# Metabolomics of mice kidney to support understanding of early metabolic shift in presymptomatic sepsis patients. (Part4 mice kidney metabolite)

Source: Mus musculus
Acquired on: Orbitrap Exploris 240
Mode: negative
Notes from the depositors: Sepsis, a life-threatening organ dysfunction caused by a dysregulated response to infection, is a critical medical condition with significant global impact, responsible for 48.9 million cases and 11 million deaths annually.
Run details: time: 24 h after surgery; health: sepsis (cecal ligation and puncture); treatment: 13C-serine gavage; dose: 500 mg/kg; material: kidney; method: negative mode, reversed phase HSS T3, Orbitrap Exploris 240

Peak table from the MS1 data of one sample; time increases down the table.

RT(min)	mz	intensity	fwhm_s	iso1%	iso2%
6.09	448.137	6.6e4	4	-	-
6.09	423.037	6.2e4	3	-	-
6.09	473.187	5.1e4	5	-	-
6.10	302.172	2.6e5	3	-	-
6.10	375.171	1.0e5	3	-	-
6.10	527.332	8.4e4	3	-	-
6.10	387.189	7.9e4	3	-	-
6.10	416.165	7.2e4	5	-	-
6.10	684.332	6.3e4	3	-	-
6.10	318.149	5.8e4	3	-	-
6.10	366.167	5.6e4	3	-	-
6.11	354.021	2.2e5	3	-	-
6.11	357.251	2.1e5	3	19	-
6.11	356.018	1.4e5	3	-	-
6.11	444.196	1.0e5	3	-	-
6.11	355.028	8.3e4	6	-	-
6.11	548.207	7.9e4	3	-	-
6.11	558.236	7.2e4	3	-	-
6.11	297.143	6.2e4	5	-	-
6.11	628.848	4.9e4	3	-	-
6.11	331.081	4.5e4	2	-	-
6.11	328.073	4.5e4	5	-	-
6.12	674.343	1.6e5	3	93	-
6.12	320.162	1.0e5	3	-	-
6.12	385.993	7.4e4	3	-	-
6.12	201.124	5.3e4	6	-	-
6.13	288.157	3.2e5	3	-	-
6.13	221.093	2.8e5	3	-	-
6.13	406.050	2.3e5	3	-	-
6.13	346.162	2.0e5	6	24	-
6.13	396.021	1.8e5	3	-	-
6.13	375.120	1.1e5	3	-	-
6.13	315.117	1.0e5	5	-	-
6.13	853.442	8.3e4	3	-	-
6.13	329.183	8.2e4	4	-	-
6.13	394.198	7.1e4	3	-	-
6.15	408.177	2.0e5	3	21	-
6.15	875.420	1.9e5	3	106	-
6.15	274.120	1.8e5	3	-	-
6.15	841.916	9.0e4	3	34	-
6.15	316.151	5.2e4	4	-	-
6.15	614.352	5.2e4	3	-	-
6.15	491.291	4.9e4	3	-	-
6.16	300.193	3.1e5	3	-	-
6.16	348.005	2.6e5	3	-	-
6.16	349.013	2.2e5	3	14	-
6.16	774.354	1.7e5	3	95	-
6.16	414.186	1.4e5	3	-	-
6.16	459.319	1.4e5	3	-	-
6.16	350.172	1.4e5	3	-	-
6.16	485.225	1.3e5	3	-	-
6.16	464.165	1.0e5	3	-	-
6.16	260.104	1.0e5	3	-	-
6.16	364.188	9.5e4	3	-	-
6.16	407.143	9.0e4	2	-	-
6.16	329.081	9.0e4	5	-	-
6.16	338.984	8.9e4	3	-	-
6.16	271.070	8.5e4	3	-	-
6.16	337.976	6.7e4	3	-	-
6.16	517.195	6.6e4	3	-	-
6.16	431.288	6.4e4	3	-	-
6.16	286.177	6.3e4	4	-	-
6.16	343.149	6.2e4	5	-	-
6.16	433.257	6.1e4	3	-	-
6.16	394.011	5.8e4	3	-	-
6.16	417.000	5.5e4	3	-	-
6.16	494.943	5.4e4	3	-	-
6.16	501.231	4.7e4	2	-	-
6.16	336.170	4.7e4	3	-	-
6.16	357.024	4.4e4	5	-	-
6.17	552.782	2.3e5	3	73	-
6.17	385.257	1.6e5	3	-	-
6.17	318.167	1.5e5	3	-	-
6.17	642.322	1.1e5	3	36	-
6.17	372.214	1.0e5	3	-	-
6.17	366.214	9.6e4	3	-	-
6.17	378.167	9.4e4	4	-	-
6.17	438.073	8.6e4	3	-	-
6.17	394.162	8.3e4	5	-	-
6.17	145.051	7.0e4	5	-	-
6.17	319.052	7.0e4	5	-	-
6.17	432.160	5.4e4	3	-	-
6.18	859.909	9.7e4	3	-	-
6.19	509.213	1.9e5	3	-	-
6.19	117.056	1.0e5	3	-	-
6.19	587.230	9.3e4	3	-	-
6.19	359.974	8.5e4	3	-	-
6.19	361.971	6.0e4	3	-	-
6.19	473.228	5.5e4	3	-	-
6.19	173.082	5.2e4	3	-	-
6.19	360.981	4.9e4	3	-	-
6.20	380.031	2.8e5	3	-	-
6.20	379.112	2.0e5	3	-	-
6.20	370.002	1.9e5	3	-	-
6.20	364.036	1.7e5	3	-	-
6.20	354.007	1.6e5	3	-	-
6.20	544.224	9.7e4	3	-	-
6.20	551.245	7.6e4	3	-	-
6.20	335.034	7.4e4	3	-	-
6.20	338.149	7.2e4	4	-	-
6.20	371.999	6.4e4	3	-	-
6.20	359.193	6.1e4	3	-	-
6.20	325.005	6.1e4	3	-	-
6.20	356.004	5.9e4	3	-	-
6.20	256.926	5.8e4	3	-	-
6.20	389.984	5.7e4	3	-	-
6.20	214.033	4.4e4	3	-	-
6.21	514.213	1.5e5	3	-	-
6.21	501.218	1.5e5	3	-	-
6.21	392.183	1.2e5	3	-	-
6.21	319.984	1.2e5	3	-	-
6.21	274.986	1.1e5	3	-	-
6.21	272.162	1.1e5	7	-	-
6.21	423.202	1.1e5	3	-	-
6.21	254.928	1.1e5	3	-	-
6.21	360.178	1.1e5	3	-	-
6.21	436.197	9.7e4	3	33	-
6.21	470.226	9.2e4	3	-	-
6.21	910.502	7.4e4	3	89	-
6.21	371.230	7.3e4	3	-	-
6.21	309.955	6.8e4	3	-	-
6.21	316.151	6.5e4	5	-	-
6.21	887.499	6.3e4	3	76	-
6.21	259.130	6.1e4	3	-	-
6.21	197.043	5.1e4	3	-	-
6.21	691.818	5.0e4	3	-	-
6.21	277.935	5.0e4	3	-	-
6.21	400.220	4.9e4	3	-	-
6.21	306.004	4.6e4	4	-	-
6.21	450.221	4.5e4	3	-	-
6.22	388.173	1.4e5	3	-	-
6.22	582.362	1.3e5	3	-	-
6.22	429.160	9.0e4	5	-	-
6.22	457.192	4.9e4	4	-	-
6.22	500.198	4.5e4	5	-	-
6.23	574.304	1.0e5	3	-	-
6.23	149.887	1.0e5	58	-	-
6.23	551.197	7.1e4	3	-	-
6.23	324.133	5.3e4	7	-	-
6.23	450.149	4.7e4	3	-	-
6.23	443.176	4.4e4	3	-	-
6.25	406.050	2.9e5	3	-	-
6.25	302.172	2.8e5	3	-	-
6.25	400.134	2.5e5	3	-	-
6.25	322.118	2.1e5	3	-	-
6.25	330.167	1.9e5	5	15	-
6.25	396.021	1.8e5	3	-	-
6.25	322.141	1.7e5	3	-	-
6.25	416.165	1.2e5	6	-	-
6.25	402.149	1.1e5	3	-	-
6.25	254.115	8.2e4	3	-	-
6.25	385.993	8.1e4	3	-	-
6.25	349.136	7.5e4	3	-	-
6.25	436.134	5.5e4	3	-	-
6.26	375.121	1.1e5	3	-	-
6.26	503.198	1.1e5	3	-	-
6.26	444.196	9.9e4	3	-	-
6.26	366.180	8.1e4	3	-	-
6.26	315.096	8.1e4	3	-	-
6.26	312.193	6.8e4	3	-	-
6.26	460.191	6.2e4	3	-	-
6.26	273.007	6.1e4	3	-	-
6.26	382.175	6.0e4	3	-	-
6.26	446.176	5.5e4	4	-	-
6.26	389.147	5.1e4	3	-	-
6.26	341.183	4.7e4	3	-	-
6.26	600.300	4.6e4	3	-	-
6.27	759.890	2.1e5	3	93	-
6.27	605.258	1.2e5	3	-	-
6.27	425.181	8.5e4	4	-	-
6.27	429.236	8.2e4	5	-	-
6.27	318.167	5.9e4	3	-	-
6.27	488.273	5.0e4	3	-	-
6.27	352.151	4.6e4	5	-	-
6.27	389.204	4.6e4	3	-	-
6.28	279.099	3.4e5	3	12	-
6.28	261.088	2.5e5	3	17	-
6.28	632.328	1.4e5	2	66	-
6.28	727.369	1.4e5	3	81	-
6.28	432.106	6.7e4	3	-	-
6.28	803.893	5.4e4	3	-	-
6.29	500.309	1.2e5	3	-	-
6.29	722.911	1.1e5	3	-	-
6.29	471.208	1.1e5	3	-	-
6.29	393.191	7.5e4	3	-	-
6.29	622.234	6.5e4	3	-	-
6.29	303.912	6.2e4	3	-	-
6.29	350.136	5.2e4	3	-	-
6.30	273.146	2.3e5	3	-	-
6.30	311.943	2.3e5	3	18	-
6.30	372.214	2.0e5	3	-	-
6.30	300.193	1.6e5	4	17	-
6.30	301.914	1.2e5	3	-	-
6.30	686.348	9.9e4	3	-	-
6.30	795.920	9.5e4	3	106	-
6.30	358.198	8.2e4	3	-	-
6.30	314.172	8.0e4	3	-	-
6.30	414.186	7.5e4	4	-	-
6.30	748.359	7.1e4	3	64	-
6.30	344.219	6.8e4	3	-	-
6.30	444.160	6.3e4	3	-	-
6.30	473.186	4.6e4	5	-	-
6.31	158.082	1.7e5	3	-	-
6.31	692.293	1.5e5	3	-	-
6.31	407.193	1.4e5	3	-	-
6.31	828.949	1.0e5	3	-	-
6.31	336.170	6.2e4	3	-	-
6.31	403.219	6.1e4	3	-	-
6.31	721.365	5.6e4	2	-	-
6.32	354.021	3.0e5	4	-	-
6.32	329.081	2.7e5	3	-	-
6.32	343.148	2.2e5	3	-	-
6.32	319.052	2.1e5	3	-	-
6.32	356.018	1.9e5	3	-	-
6.32	366.214	1.8e5	3	-	-
6.32	297.143	1.8e5	3	-	-
6.32	355.028	1.5e5	3	-	-
6.32	328.073	1.4e5	3	-	-
6.32	331.081	1.2e5	3	-	-
6.32	357.251	1.1e5	3	-	-
6.32	372.083	1.0e5	3	-	-
6.32	365.130	1.0e5	3	-	-
6.32	370.084	9.8e4	3	-	-
6.32	387.056	9.5e4	3	-	-
6.32	316.152	9.3e4	3	-	-
6.32	357.025	9.1e4	3	-	-
6.32	345.125	8.2e4	3	-	-
6.32	318.044	7.6e4	3	-	-
6.32	397.068	7.5e4	3	-	-
6.32	321.049	7.4e4	3	-	-
6.32	230.153	7.3e4	3	-	-
6.32	362.054	7.3e4	3	-	-
6.32	475.011	7.2e4	3	-	-
6.32	442.066	7.0e4	3	-	-
6.32	265.133	6.7e4	3	-	-
6.32	415.220	6.1e4	5	-	-
6.32	377.027	5.3e4	3	-	-
6.32	292.131	5.0e4	3	-	-
6.32	333.076	5.0e4	3	-	-
6.34	293.151	3.0e5	3	-	-
6.34	378.204	1.0e5	3	-	-
6.34	498.341	9.8e4	6	31	-
6.34	501.218	8.7e4	3	-	-
6.34	512.231	8.3e4	3	-	-
6.34	588.250	8.1e4	3	-	-
6.34	458.299	7.9e4	3	-	-
6.34	707.337	7.9e4	3	-	-
6.34	474.257	5.8e4	4	-	-
6.34	901.466	4.4e4	3	-	-
6.34	387.225	4.3e4	7	-	-
6.35	687.311	9.6e4	2	-	-
6.35	267.081	9.1e4	3	-	-
6.35	687.393	8.8e4	2	-	-
6.35	947.999	5.6e4	4	107	-
6.35	419.194	5.2e4	3	-	-
6.36	676.325	2.9e5	3	83	-
6.36	165.019	2.7e5	5	10	-
6.36	724.880	1.5e5	3	74	-
6.36	458.226	1.4e5	3	-	-
6.36	290.115	1.3e5	3	-	-
6.36	121.030	1.2e5	5	-	-
6.36	380.183	7.1e4	2	-	-
6.36	572.300	6.7e4	2	-	-
6.36	741.405	5.9e4	3	-	-
6.36	505.192	5.8e4	3	-	-
6.37	387.188	1.7e5	3	-	-
6.37	472.278	1.4e5	3	27	-
6.37	779.377	1.4e5	3	95	-
6.37	471.188	1.1e5	3	-	-
6.37	710.370	7.1e4	3	-	-
6.37	596.378	6.1e4	3	-	-
6.37	642.383	6.0e4	3	-	-
6.37	969.466	5.5e4	3	-	-
6.37	457.192	5.1e4	4	-	-
6.37	966.421	4.8e4	3	-	-
6.37	508.192	4.7e4	3	-	-
6.37	819.429	4.6e4	3	-	-
6.38	327.135	2.9e5	3	20	-
6.38	408.063	1.5e5	3	-	-
6.38	487.203	1.4e5	3	-	-
6.38	317.126	1.3e5	3	-	-
6.38	689.338	1.1e5	3	32	-
6.38	602.331	9.5e4	3	-	-
6.38	398.033	9.0e4	3	-	-
6.38	485.223	8.2e4	3	-	-
6.38	501.182	7.9e4	3	-	-
6.38	409.186	6.9e4	3	-	-
6.38	804.899	6.6e4	3	-	-
6.38	260.104	6.3e4	3	-	-
6.38	415.220	6.1e4	3	-	-
6.38	499.203	5.5e4	3	-	-
6.38	394.198	5.4e4	3	-	-
6.38	407.207	5.2e4	5	-	-
6.39	478.181	2.4e5	3	25	-
6.39	401.204	1.2e5	3	-	-
6.39	331.141	1.0e5	3	-	-
6.39	948.954	7.4e4	3	117	-
6.39	422.193	5.7e4	2	-	-
6.39	449.205	4.9e4	3	-	-
6.39	350.172	4.6e4	3	-	-
6.40	444.196	1.5e5	3	-	-
6.40	431.215	1.0e5	3	-	-
6.40	791.398	5.1e4	3	-	-
6.40	306.146	5.0e4	2	-	-
6.41	619.274	3.4e5	3	33	-
6.41	274.120	1.1e5	3	-	-
6.41	358.198	1.0e5	3	-	-
6.41	344.219	9.6e4	3	-	-
6.41	391.116	8.8e4	3	-	-
6.41	277.123	5.9e4	3	-	-
6.41	486.223	4.5e4	4	-	-
6.43	300.193	2.0e5	4	14	-
6.43	304.131	1.5e5	3	-	-
6.43	414.186	1.2e5	4	-	-
6.43	699.405	1.1e5	3	-	-
6.43	336.170	8.8e4	5	-	-
6.43	385.246	7.6e4	2	-	-
6.43	647.327	7.3e4	3	-	-
6.43	334.177	6.3e4	3	-	-
6.44	689.411	2.0e5	3	-	-
6.44	175.061	8.6e4	3	-	-
6.44	492.247	5.6e4	3	-	-
6.44	430.181	5.3e4	4	-	-
6.44	519.207	5.0e4	4	-	-
6.44	515.233	4.9e4	4	-	-
6.44	486.293	4.6e4	5	-	-
6.45	407.144	1.6e5	3	-	-
6.45	438.073	1.5e5	3	-	-
6.45	460.192	1.5e5	3	-	-
6.45	346.198	1.1e5	3	-	-
6.45	382.175	1.1e5	3	-	-
6.45	428.044	9.8e4	3	-	-
6.45	383.047	9.0e4	3	-	-
6.45	361.138	8.1e4	2	-	-
6.45	527.319	7.4e4	3	-	-
6.45	360.178	6.6e4	3	-	-
6.45	508.291	5.9e4	3	-	-
6.45	945.500	5.0e4	3	-	-
6.45	600.327	4.9e4	3	-	-
6.45	418.016	4.7e4	3	-	-
6.45	374.193	4.6e4	2	-	-
6.46	331.036	2.4e5	3	-	-
6.46	356.984	1.3e5	3	-	-
6.46	213.964	1.3e5	4	-	-
6.46	270.093	1.2e5	3	-	-
6.46	369.009	1.2e5	3	-	-
6.46	321.007	1.0e5	3	-	-
6.46	278.125	1.0e5	3	-	-
6.46	358.981	9.2e4	3	-	-
6.46	346.112	6.2e4	3	-	-
6.46	765.932	6.0e4	3	-	-
6.46	158.082	5.2e4	3	-	-
6.47	390.134	1.7e5	3	-	-
6.47	534.293	1.6e5	3	-	-
6.47	314.209	1.3e5	4	-	-
6.47	332.125	1.0e5	3	-	-
6.47	330.204	9.4e4	5	-	-
6.47	918.954	8.4e4	3	91	-
6.47	389.223	8.2e4	3	-	-
6.47	504.127	7.7e4	3	-	-
6.47	392.183	5.5e4	3	-	-
6.47	428.199	5.4e4	4	-	-
6.47	616.331	5.2e4	3	-	-
6.47	731.888	4.8e4	3	-	-
6.48	388.094	3.0e5	3	-	-
6.48	586.271	2.3e5	3	-	-
6.48	378.065	1.7e5	3	-	-
6.48	508.255	1.6e5	3	22	-
6.48	898.500	1.3e5	3	-	-
6.48	357.214	1.3e5	3	-	-
6.48	518.283	8.5e4	3	-	-
6.48	535.274	8.1e4	3	-	-
6.48	472.278	6.3e4	3	-	-
6.48	417.229	6.1e4	3	-	-
6.48	476.169	5.9e4	4	-	-
6.48	545.237	5.6e4	4	-	-
6.49	332.165	2.9e5	3	15	-
6.49	446.158	9.6e4	5	-	-
6.49	375.170	8.7e4	3	-	-
6.50	406.050	3.4e5	3	15	-
6.50	375.120	2.2e5	3	-	-
6.50	396.022	2.0e5	3	-	-
6.50	456.294	1.9e5	3	-	-
6.50	371.266	8.7e4	3	-	-
6.50	344.219	5.8e4	4	-	-
6.50	361.053	5.2e4	3	-	-
6.50	152.978	4.3e4	44	-	-
6.51	307.130	1.0e5	3	-	-
6.51	271.166	9.4e4	4	-	-
6.51	526.279	9.0e4	4	-	-
6.51	318.110	8.0e4	3	-	-
6.51	681.839	6.0e4	3	-	-
6.53	377.133	2.4e5	3	-	-
6.53	390.170	2.0e5	3	-	-
6.53	421.223	1.7e5	5	-	-
6.53	363.065	1.7e5	3	-	-
6.53	743.911	1.7e5	3	83	-
6.53	388.005	1.6e5	3	-	-
6.53	331.128	1.3e5	3	-	-
6.53	448.241	1.2e5	5	-	-
